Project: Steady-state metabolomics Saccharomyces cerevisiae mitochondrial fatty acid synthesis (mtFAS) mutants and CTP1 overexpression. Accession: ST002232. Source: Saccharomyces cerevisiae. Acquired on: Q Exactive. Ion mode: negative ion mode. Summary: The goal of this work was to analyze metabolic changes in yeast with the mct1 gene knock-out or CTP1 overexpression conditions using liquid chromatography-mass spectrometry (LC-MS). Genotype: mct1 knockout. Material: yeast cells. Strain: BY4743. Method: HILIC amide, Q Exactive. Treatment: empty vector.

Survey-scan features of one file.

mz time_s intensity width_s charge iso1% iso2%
251.079 276 2.0e7 4 1 12 -
107.037 277 6.0e7 2 - - -
131.037 277 5.6e7 2 1 7 -
145.052 277 5.1e7 2 1 8 -
132.057 277 4.6e7 2 1 7 -
120.057 277 3.8e7 2 - - -
83.025 277 3.8e7 2 - - -
171.068 277 3.5e7 2 - - -
107.045 277 2.2e7 2 - - -
90.010 277 2.1e7 2 - - -
134.895 280 3.4e7 4 - - -
83.025 283 3.7e7 2 - - -
134.895 284 6.3e7 1 - - -
192.034 284 2.8e7 1 - - -
136.892 284 2.1e7 1 - - -
107.037 285 7.1e7 1 - - -
131.037 285 5.7e7 3 1 7 12
145.052 285 5.4e7 1 1 8 3
83.025 285 5.1e7 1 - - -
132.057 285 4.2e7 1 1 7 9
157.052 285 4.1e7 3 1 9 -
120.057 285 4.0e7 1 1 7 -
171.068 285 3.7e7 3 1 9 -
133.052 285 2.8e7 3 1 7 -
159.068 285 2.8e7 4 1 8 -
172.063 285 2.2e7 3 - - -
90.010 285 2.1e7 1 1 5 -
91.030 285 2.0e7 4 - - -
92.026 285 1.9e7 1 - - -
134.895 285 7.7e7 1 - - -
136.892 285 2.5e7 1 - - -
134.048 287 3.4e7 1 - - -
90.010 288 2.0e7 1 1 6 -
528.286 289 4.9e7 6 1 26 31
192.034 290 9.6e7 1 1 7 5
134.895 290 5.3e7 1 - - -
107.037 290 8.7e7 1 1 4 -
131.037 290 5.9e7 2 1 7 1
145.052 290 5.2e7 2 1 8 -
83.025 290 5.1e7 1 - - -
121.052 290 3.9e7 2 - - -
107.045 290 3.2e7 2 - - -
90.010 290 2.4e7 1 - - -
478.294 292 2.6e7 3 1 26 -
134.895 293 6.9e7 1 - - -
136.892 293 2.1e7 1 - - -
131.037 296 5.2e7 2 - - -
83.025 296 4.4e7 2 - - -
90.010 296 2.0e7 2 - - -
131.037 298 5.5e7 2 - - -
83.025 298 4.5e7 2 - - -
90.010 298 2.3e7 2 1 7 -
134.895 299 1.2e8 1 - - -
136.892 299 3.6e7 1 - - -
114.056 299 3.2e7 2 1 7 -
134.895 302 8.7e7 1 - - -
136.892 302 2.5e7 1 - - -
107.045 302 2.9e7 3 - - -
90.010 302 2.3e7 1 1 4 -
131.037 305 6.7e7 1 1 7 7
145.052 305 4.8e7 1 1 8 -
121.052 305 4.0e7 1 1 5 -
157.052 305 3.5e7 1 - - -
172.063 305 2.4e7 1 - - -
90.010 305 2.4e7 1 - - -
134.048 306 1.0e9 3 1 5 -
134.895 306 4.7e7 1 - - -
134.050 307 5.6e7 3 - - -
83.025 308 5.5e7 3 - - -
131.037 310 5.3e7 3 1 8 8
134.895 310 5.2e7 1 - - -
107.037 311 1.1e8 2 1 4 -
131.037 311 5.7e7 2 1 6 -
145.052 311 5.6e7 2 1 6 -
121.052 311 3.5e7 2 1 6 -
107.045 311 3.3e7 2 - - -
134.051 312 3.6e7 2 - - -
90.010 312 2.1e7 1 - - -
134.895 312 6.0e7 1 - - -
134.895 314 3.1e7 1 - - -
92.026 318 2.6e7 4 - - -
134.895 320 2.2e7 1 - - -
134.051 320 2.8e7 8 - - -
134.895 322 4.6e7 1 - - -
90.010 323 2.1e7 1 - - -
92.026 324 3.6e7 7 - - -
91.030 326 2.2e7 12 - - -
131.037 327 6.1e7 3 1 6 -
121.052 327 3.9e7 6 - - -
90.010 327 2.3e7 3 - - -
83.025 329 5.2e7 4 - - -
134.895 330 4.8e7 1 - - -
135.032 331 3.6e8 26 1 6 -
628.348 331 3.7e7 6 1 32 8
172.063 333 2.0e7 8 - - -
628.348 334 3.6e7 6 - - -
107.037 335 7.4e7 8 - - -
131.037 335 5.5e7 3 1 7 -
135.035 336 2.8e7 18 - - -
134.895 338 3.2e7 1 - - -
133.051 338 2.4e7 8 1 6 -
234.956 338 2.0e7 2 - - -
91.030 338 2.5e7 3 - - -
92.026 339 3.8e7 8 - - -
535.316 340 2.6e7 3 1 30 6
552.331 340 2.9e7 6 - - -
107.037 341 6.5e7 1 1 5 -
83.025 341 4.9e7 1 - - -
107.045 341 3.2e7 1 - - -
83.025 342 4.5e7 1 - - -
134.895 342 2.3e7 1 - - -
90.010 344 2.1e7 1 - - -
107.037 344 4.8e7 1 1 5 -
83.025 344 4.4e7 1 1 5 -
145.052 344 4.1e7 2 1 8 4
120.057 344 3.3e7 2 1 8 5
132.057 344 3.2e7 2 1 10 4
157.052 344 3.0e7 1 - - -
121.052 344 2.9e7 1 1 5 -
91.030 344 2.8e7 2 1 6 -
171.068 344 2.7e7 2 1 10 -
107.045 344 2.4e7 2 - - -
159.068 344 2.1e7 2 1 9 -
134.048 345 2.8e7 1 - - -
134.048 346 3.0e7 6 - - -
90.010 349 2.0e7 2 1 5 7
83.025 350 3.6e7 4 - - -
450.263 353 6.3e7 9 1 24 2
83.025 354 2.8e7 1 - - -
571.289 363 2.8e7 2 1 27 6
111.020 376 1.2e8 1 1 4 1
155.010 376 8.1e7 1 1 6 1
254.935 376 2.5e7 1 - - -
267.074 388 2.1e7 2 - - -
267.074 393 3.3e7 3 1 12 1
188.093 396 6.1e7 7 1 9 1
218.103 400 6.7e7 5 1 10 -
160.062 406 1.9e7 5 - - -
204.086 412 8.3e7 8 - - -
165.075 412 7.3e7 10 1 3 -
116.051 412 2.1e7 4 1 12 -
164.072 413 7.2e8 10 - - -
203.083 413 6.4e8 8 - - -
147.045 413 9.9e7 9 1 10 -
158.029 415 2.7e7 6 - - -
157.026 416 4.6e8 6 - - -
113.036 416 4.2e8 7 1 5 1
256.951 417 4.5e7 8 - - -
128.036 419 8.8e8 6 - - -
315.050 419 2.6e7 7 1 11 40
129.039 420 5.3e7 6 1 3 -
199.038 420 2.4e7 5 1 7 -
111.020 421 3.0e7 2 - - -
130.088 421 2.5e9 5 - - -
111.020 422 3.1e7 3 1 6 -
227.961 422 2.3e7 6 - - -
158.082 422 2.7e7 11 - - -
130.088 423 2.8e9 2 1 5 -
448.196 423 6.3e7 7 1 23 38
243.062 423 9.2e7 6 1 10 -
153.031 423 2.8e7 5 1 8 -
130.088 424 2.7e9 5 - - -
130.088 430 8.4e8 2 - - -
130.090 437 6.6e7 6 - - -
148.044 454 8.5e7 14 1 6 -
227.961 458 2.4e7 13 - - -
164.072 480 4.4e7 12 1 11 1
399.096 480 2.6e7 9 - - -
383.122 480 2.0e7 9 1 24 -
180.067 481 5.5e8 11 1 10 1
116.072 487 3.5e8 13 1 0 -
117.075 487 2.0e7 13 1 4 -
175.061 489 2.4e7 6 - - -
312.054 489 2.0e7 7 1 15 -
196.073 490 4.2e7 5 1 8 3
585.288 491 5.0e7 7 1 29 7
89.025 491 4.4e7 2 - - -
296.135 491 2.4e7 9 1 13 3
89.025 492 5.8e7 1 - - -
119.035 492 2.2e7 2 - - -
292.140 493 2.6e8 13 1 14 2
116.929 493 3.5e7 1 - - -
89.025 494 8.4e7 2 - - -
130.088 494 1.3e9 13 1 6 -
202.109 494 2.9e8 13 - - -
244.119 494 5.3e7 15 - - -
119.035 494 3.3e7 2 - - -
226.109 494 2.0e7 16 1 14 -
203.112 495 2.9e7 12 1 2 -
232.119 495 2.7e7 13 - - -
274.130 495 2.0e7 13 1 17 -
116.929 495 3.7e7 6 - - -
158.082 495 3.0e7 6 - - -
89.025 496 1.1e8 2 - - -
278.124 496 2.9e7 6 1 13 -
148.044 496 2.8e8 9 1 4 4
220.065 496 1.4e8 9 1 9 6
241.012 496 5.1e7 5 1 7 -
172.098 496 4.2e7 12 - - -
214.109 496 4.1e7 13 - - -
